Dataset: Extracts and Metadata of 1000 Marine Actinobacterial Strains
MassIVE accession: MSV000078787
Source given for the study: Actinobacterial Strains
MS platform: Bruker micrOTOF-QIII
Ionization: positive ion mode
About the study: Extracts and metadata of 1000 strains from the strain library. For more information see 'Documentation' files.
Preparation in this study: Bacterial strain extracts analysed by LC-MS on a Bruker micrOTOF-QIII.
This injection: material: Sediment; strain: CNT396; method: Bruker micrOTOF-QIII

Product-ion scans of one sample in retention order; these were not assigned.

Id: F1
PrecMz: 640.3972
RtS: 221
peaks:
  307.299: 8
  363.091: 5
  402.337: 5
  429.387: 4
  442.325: 4
  471.324: 14
  472.330: 4
  473.367: 6
  489.335: 16
  490.338: 6
  495.354: 30
  496.356: 4
  508.385: 4
  513.366: 4
  536.382: 10
  552.377: 4
  554.392: 100
  555.394: 14
  570.381: 7
  586.352: 24
  587.355: 12
  597.366: 17
  598.371: 7
  599.406: 8
  608.365: 13
  621.422: 5
  625.393: 3
  626.379: 19

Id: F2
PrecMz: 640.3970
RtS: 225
peaks:
  363.087: 8
  455.355: 7
  471.312: 10
  495.356: 22
  536.379: 8
  554.396: 100
  555.394: 15
  570.399: 7
  597.362: 8
  608.365: 11
  625.395: 7
  626.383: 19

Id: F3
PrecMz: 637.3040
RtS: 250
peaks:
  226.947: 8
  337.024: 47
  393.084: 30
  469.119: 14
  525.182: 29
  526.184: 8
  581.241: 100
  582.243: 36
  583.252: 6
  637.303: 26

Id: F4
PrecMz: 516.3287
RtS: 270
peaks:
  344.183: 56
  456.309: 49
  516.331: 100

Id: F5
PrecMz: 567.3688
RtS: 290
peaks:
  226.945: 19
  277.177: 100
  278.179: 16
  279.189: 15
  327.160: 56
  328.164: 9
  329.176: 8
  567.368: 13

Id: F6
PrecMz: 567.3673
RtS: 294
peaks:
  226.946: 15
  277.176: 100
  278.182: 17
  279.184: 4
  327.160: 67
  328.161: 12
  329.164: 4
  567.366: 9

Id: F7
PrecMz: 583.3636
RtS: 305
peaks:
  277.174: 2
  401.199: 3
  415.167: 2
  583.364: 100

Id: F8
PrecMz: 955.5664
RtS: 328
peaks:
  819.524: 4
  955.569: 100

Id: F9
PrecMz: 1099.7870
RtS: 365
peaks:
  313.182: 24
  314.185: 4
  553.393: 100
  554.396: 27
  555.393: 6
  569.382: 4

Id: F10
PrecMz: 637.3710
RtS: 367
peaks:
  226.949: 8
  313.183: 4
  397.279: 5
  569.387: 100
  570.389: 34
  571.388: 11

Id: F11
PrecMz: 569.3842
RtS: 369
peaks:
  158.956: 3
  226.950: 10
  329.163: 2
  401.194: 1
  569.384: 100

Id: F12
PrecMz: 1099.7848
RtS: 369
peaks:
  226.948: 7
  313.181: 36
  314.178: 7
  315.180: 3
  362.923: 4
  430.915: 4
  553.390: 100
  554.392: 21
  555.392: 7
  569.376: 7
